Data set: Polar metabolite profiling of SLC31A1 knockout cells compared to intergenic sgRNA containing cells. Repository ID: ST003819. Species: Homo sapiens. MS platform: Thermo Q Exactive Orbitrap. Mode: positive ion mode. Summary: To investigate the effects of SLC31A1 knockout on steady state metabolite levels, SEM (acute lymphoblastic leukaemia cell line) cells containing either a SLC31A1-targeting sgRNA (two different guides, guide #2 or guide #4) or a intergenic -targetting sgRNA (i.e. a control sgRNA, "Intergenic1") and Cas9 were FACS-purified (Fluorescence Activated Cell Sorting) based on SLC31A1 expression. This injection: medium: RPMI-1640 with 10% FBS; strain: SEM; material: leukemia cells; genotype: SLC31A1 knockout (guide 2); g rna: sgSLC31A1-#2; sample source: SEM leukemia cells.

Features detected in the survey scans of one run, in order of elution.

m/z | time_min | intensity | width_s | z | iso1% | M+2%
389.130 | 10.95 | 1.6e5 | 10 | - | - | -
283.042 | 10.95 | 1.5e5 | 13 | - | - | -
184.006 | 10.95 | 1.4e5 | 21 | - | - | -
149.060 | 10.95 | 1.3e5 | 447 | - | - | -
254.175 | 10.95 | 1.2e5 | 83 | - | - | -
212.127 | 10.95 | 1.1e5 | 29 | - | - | -
830.338 | 10.95 | 1.1e5 | 19 | - | - | -
618.448 | 10.97 | 6.1e5 | 28 | - | - | -
567.969 | 10.97 | 4.1e5 | 14 | 1 | 17 | -
712.149 | 10.97 | 2.4e5 | 6 | - | - | -
212.081 | 10.97 | 1.9e5 | 52 | - | - | -
272.039 | 10.97 | 1.5e5 | 17 | - | - | -
306.082 | 10.97 | 1.2e5 | 58 | - | - | -
766.466 | 10.97 | 1.1e5 | 20 | - | - | -
324.058 | 10.97 | 1.1e5 | 13 | - | - | -
330.082 | 10.97 | 1.1e5 | 50 | - | - | -
212.106 | 10.99 | 4.7e5 | 79 | - | - | -
823.427 | 10.99 | 3.9e5 | 13 | 3 | 108 | -
222.040 | 10.99 | 3.3e5 | 10 | - | - | -
711.934 | 10.99 | 2.4e5 | 14 | - | - | -
215.094 | 10.99 | 2.4e5 | 70 | - | - | -
406.097 | 10.99 | 2.0e5 | 13 | - | - | -
447.067 | 10.99 | 1.6e5 | 10 | - | - | -
823.260 | 10.99 | 1.2e5 | 28 | - | - | -
181.061 | 10.99 | 1.1e5 | 132 | - | - | -
212.112 | 10.99 | 1.1e5 | 47 | - | - | -
988.311 | 10.99 | 1.1e5 | 22 | - | - | -
273.072 | 10.99 | 1.1e5 | 21 | - | - | -
729.964 | 10.99 | 1.0e5 | 13 | - | - | -
214.099 | 11.00 | 5.4e5 | 143 | - | - | -
706.654 | 11.00 | 4.1e5 | 23 | - | - | -
627.948 | 11.00 | 3.1e5 | 15 | 1 | 23 | -
766.928 | 11.00 | 2.8e5 | 12 | - | - | -
551.952 | 11.00 | 2.6e5 | 19 | - | - | -
212.176 | 11.00 | 2.1e5 | 27 | - | - | -
201.051 | 11.02 | 1.7e5 | 13 | - | - | -
142.086 | 11.02 | 1.5e5 | 209 | - | - | -
823.594 | 11.04 | 3.7e5 | 28 | - | - | -
711.862 | 11.04 | 2.2e5 | 13 | - | - | -
824.262 | 11.04 | 1.3e5 | 34 | - | - | -
194.085 | 11.06 | 9.5e5 | 536 | - | - | -
212.087 | 11.06 | 6.2e5 | 52 | - | - | -
428.036 | 11.06 | 6.2e5 | 20 | 1 | 13 | -
184.067 | 11.06 | 2.3e5 | 9 | - | - | -
426.047 | 11.06 | 1.6e5 | 15 | - | - | -
546.999 | 11.06 | 1.6e5 | 13 | - | - | -
205.155 | 11.06 | 1.1e5 | 20 | - | - | -
214.034 | 11.06 | 1.1e5 | 29 | - | - | -
212.078 | 11.06 | 9.4e4 | 52 | - | - | -
273.037 | 11.08 | 2.4e5 | 12 | - | - | -
824.095 | 11.08 | 1.8e5 | 27 | - | - | -
830.507 | 11.08 | 1.5e5 | 33 | - | - | -
205.082 | 11.08 | 1.5e5 | 14 | - | - | -
589.951 | 11.08 | 1.4e5 | 14 | - | - | -
559.157 | 11.08 | 1.1e5 | 8 | - | - | -
185.044 | 11.08 | 1.1e5 | 22 | - | - | -
329.097 | 11.10 | 3.0e5 | 12 | - | - | -
243.061 | 11.10 | 1.1e5 | 28 | - | - | -
259.044 | 11.10 | 1.0e5 | 16 | - | - | -
249.060 | 11.12 | 5.9e5 | 12 | - | - | -
245.026 | 11.12 | 2.9e5 | 10 | - | - | -
271.042 | 11.12 | 2.0e5 | 12 | - | - | -
231.050 | 11.12 | 1.5e5 | 14 | - | - | -
240.071 | 11.12 | 1.5e5 | 9 | - | - | -
219.050 | 11.14 | 2.7e5 | 13 | - | - | -
330.102 | 11.14 | 1.5e5 | 17 | - | - | -
830.422 | 11.14 | 1.3e5 | 15 | - | - | -
246.109 | 11.14 | 1.1e5 | 31 | - | - | -
314.108 | 11.16 | 3.8e5 | 17 | - | - | -
737.992 | 11.16 | 2.3e5 | 14 | 1 | 35 | -
335.058 | 11.16 | 2.3e5 | 16 | - | - | -
712.294 | 11.16 | 1.7e5 | 5 | - | - | -
203.055 | 11.16 | 1.4e5 | 21 | - | - | -
231.061 | 11.18 | 3.1e5 | 12 | - | - | -
240.050 | 11.18 | 1.3e5 | 14 | - | - | -
164.128 | 11.18 | 1.2e5 | 38 | - | - | -
305.047 | 11.18 | 1.0e5 | 50 | - | - | -
250.032 | 11.18 | 1.0e5 | 10 | - | - | -
137.059 | 11.18 | 1.0e5 | 29 | - | - | -
405.009 | 11.20 | 1.1e6 | 12 | 1 | 12 | -
584.088 | 11.20 | 4.9e5 | 12 | 1 | 19 | -
422.035 | 11.20 | 3.4e5 | 13 | - | - | -
278.087 | 11.20 | 3.2e5 | 15 | - | - | -
154.086 | 11.20 | 1.7e5 | 173 | - | - | -
201.039 | 11.20 | 1.2e5 | 13 | - | - | -
282.081 | 11.20 | 1.2e5 | 24 | - | - | -
204.050 | 11.20 | 1.1e5 | 13 | - | - | -
342.102 | 11.20 | 1.1e5 | 21 | - | - | -
611.024 | 11.20 | 1.0e5 | 12 | - | - | -
155.034 | 11.20 | 9.5e4 | 60 | - | - | -
589.044 | 11.22 | 2.8e5 | 12 | - | - | -
248.097 | 11.22 | 2.0e5 | 22 | - | - | -
212.015 | 11.22 | 1.5e5 | 26 | - | - | -
256.045 | 11.22 | 1.5e5 | 14 | - | - | -
286.055 | 11.22 | 1.5e5 | 15 | - | - | -
312.071 | 11.22 | 1.1e5 | 19 | - | - | -
222.061 | 11.22 | 9.5e4 | 41 | - | - | -
252.993 | 11.24 | 4.8e5 | 17 | - | - | -
830.673 | 11.24 | 1.6e5 | 21 | - | - | -
426.991 | 11.24 | 1.6e5 | 13 | - | - | -
78.880 | 11.24 | 1.2e5 | 10 | - | - | -
291.082 | 11.26 | 4.3e5 | 12 | - | - | -
226.055 | 11.26 | 2.9e5 | 10 | - | - | -
319.063 | 11.26 | 2.9e5 | 21 | - | - | -
165.051 | 11.26 | 1.7e5 | 16 | - | - | -
365.082 | 11.26 | 1.5e5 | 13 | - | - | -
412.962 | 11.26 | 1.0e5 | 31 | - | - | -
369.100 | 11.28 | 2.8e5 | 8 | - | - | -
246.985 | 11.28 | 2.6e5 | 10 | - | - | -
482.997 | 11.28 | 1.3e5 | 15 | - | - | -
299.038 | 11.28 | 1.2e5 | 20 | - | - | -
621.818 | 11.30 | 5.2e5 | 23 | - | - | -
181.008 | 11.30 | 4.5e5 | 17 | - | - | -
621.943 | 11.30 | 2.8e5 | 16 | - | - | -
191.066 | 11.30 | 1.8e5 | 13 | - | - | -
129.018 | 11.30 | 1.6e5 | 16 | - | - | -
171.029 | 11.30 | 1.4e5 | 9 | - | - | -
200.040 | 11.30 | 9.7e4 | 13 | - | - | -
233.124 | 11.31 | 1.6e5 | 13 | - | - | -
302.048 | 11.31 | 1.2e5 | 14 | - | - | -
830.506 | 11.31 | 1.0e5 | 6 | - | - | -
289.054 | 11.33 | 2.1e5 | 13 | - | - | -
280.066 | 11.33 | 1.6e5 | 17 | - | - | -
766.620 | 11.33 | 1.5e5 | 17 | - | - | -
228.123 | 11.33 | 1.3e5 | 150 | - | - | -
78.896 | 11.33 | 1.3e5 | 15 | - | - | -
362.108 | 11.33 | 1.1e5 | 12 | - | - | -
710.648 | 11.35 | 5.0e5 | 31 | - | - | -
308.097 | 11.35 | 3.1e5 | 16 | - | - | -
303.047 | 11.35 | 2.4e5 | 15 | - | - | -
712.220 | 11.35 | 1.9e5 | 13 | - | - | -
364.065 | 11.35 | 1.8e5 | 13 | - | - | -
78.881 | 11.35 | 1.6e5 | 10 | - | - | -
319.113 | 11.35 | 1.5e5 | 13 | - | - | -
78.865 | 11.35 | 1.1e5 | 16 | - | - | -
829.255 | 11.35 | 1.1e5 | 12 | - | - | -
744.081 | 11.35 | 1.1e5 | 13 | - | - | -
78.912 | 11.35 | 1.1e5 | 13 | - | - | -
297.060 | 11.37 | 2.6e5 | 15 | - | - | -
619.066 | 11.37 | 1.7e5 | 13 | - | - | -
212.127 | 11.37 | 1.1e5 | 19 | - | - | -
827.754 | 11.39 | 6.0e5 | 21 | 1 | 69 | -
993.906 | 11.39 | 3.5e5 | 22 | - | - | -
247.056 | 11.39 | 2.4e5 | 12 | - | - | -
78.897 | 11.39 | 1.7e5 | 20 | - | - | -
258.061 | 11.41 | 1.1e6 | 14 | 1 | 10 | -
215.006 | 11.41 | 8.1e5 | 13 | - | - | -
95.060 | 11.41 | 3.5e5 | 27 | - | - | -
249.052 | 11.41 | 3.0e5 | 9 | - | - | -
212.178 | 11.41 | 1.6e5 | 40 | - | - | -
994.106 | 11.41 | 1.4e5 | 28 | - | - | -
200.067 | 11.41 | 1.0e5 | 12 | - | - | -
706.014 | 11.41 | 9.8e4 | 8 | - | - | -
156.027 | 11.43 | 9.4e5 | 13 | - | - | -
116.034 | 11.43 | 8.0e5 | 12 | - | - | -
375.075 | 11.43 | 5.7e5 | 9 | - | - | -
131.045 | 11.43 | 5.2e5 | 10 | - | - | -
621.066 | 11.43 | 5.1e5 | 24 | 1 | 31 | -
993.705 | 11.43 | 3.8e5 | 21 | - | - | -
710.792 | 11.43 | 3.4e5 | 17 | - | - | -
157.061 | 11.43 | 3.0e5 | 10 | - | - | -
175.144 | 11.43 | 2.8e5 | 15 | - | - | -
353.093 | 11.43 | 2.5e5 | 10 | - | - | -
175.071 | 11.43 | 1.8e5 | 12 | - | - | -
397.045 | 11.43 | 1.6e5 | 8 | - | - | -
830.588 | 11.43 | 1.4e5 | 9 | - | - | -
831.752 | 11.43 | 1.4e5 | 24 | - | - | -
200.030 | 11.43 | 1.3e5 | 12 | - | - | -
703.502 | 11.43 | 9.5e4 | 16 | - | - | -
707.644 | 11.43 | 9.4e4 | 23 | - | - | -
828.589 | 11.45 | 7.8e5 | 29 | - | - | -
74.024 | 11.45 | 5.4e5 | 10 | - | - | -
240.059 | 11.45 | 3.2e5 | 13 | - | - | -
221.014 | 11.45 | 2.9e5 | 12 | - | - | -
375.063 | 11.45 | 1.6e5 | 8 | - | - | -
178.048 | 11.45 | 1.5e5 | 9 | - | - | -
255.028 | 11.45 | 1.3e5 | 10 | - | - | -
831.917 | 11.45 | 1.3e5 | 34 | - | - | -
766.775 | 11.45 | 1.1e5 | 7 | - | - | -
429.037 | 11.45 | 1.0e5 | 15 | - | - | -
289.045 | 11.47 | 6.9e5 | 10 | - | - | -
362.119 | 11.47 | 5.5e5 | 12 | 1 | 13 | -
431.102 | 11.47 | 2.5e5 | 12 | - | - | -
375.114 | 11.47 | 1.7e5 | 13 | - | - | -
830.505 | 11.47 | 1.5e5 | 5 | - | - | -
212.011 | 11.47 | 1.4e5 | 8 | - | - | -
226.180 | 11.47 | 1.2e5 | 433 | - | - | -
78.865 | 11.47 | 1.2e5 | 15 | - | - | -
277.010 | 11.47 | 1.0e5 | 9 | - | - | -
343.053 | 11.49 | 8.7e5 | 12 | 1 | 15 | -
434.105 | 11.49 | 7.1e5 | 12 | - | - | -
993.303 | 11.49 | 3.4e5 | 12 | - | - | -
993.504 | 11.49 | 3.2e5 | 28 | - | - | -
287.087 | 11.49 | 3.0e5 | 10 | - | - | -
158.045 | 11.49 | 2.9e5 | 22 | - | - | -
766.852 | 11.49 | 2.4e5 | 56 | - | - | -
404.025 | 11.49 | 1.8e5 | 12 | - | - | -
631.169 | 11.49 | 1.6e5 | 8 | - | - | -
993.103 | 11.49 | 1.4e5 | 20 | - | - | -
280.044 | 11.49 | 1.3e5 | 14 | - | - | -
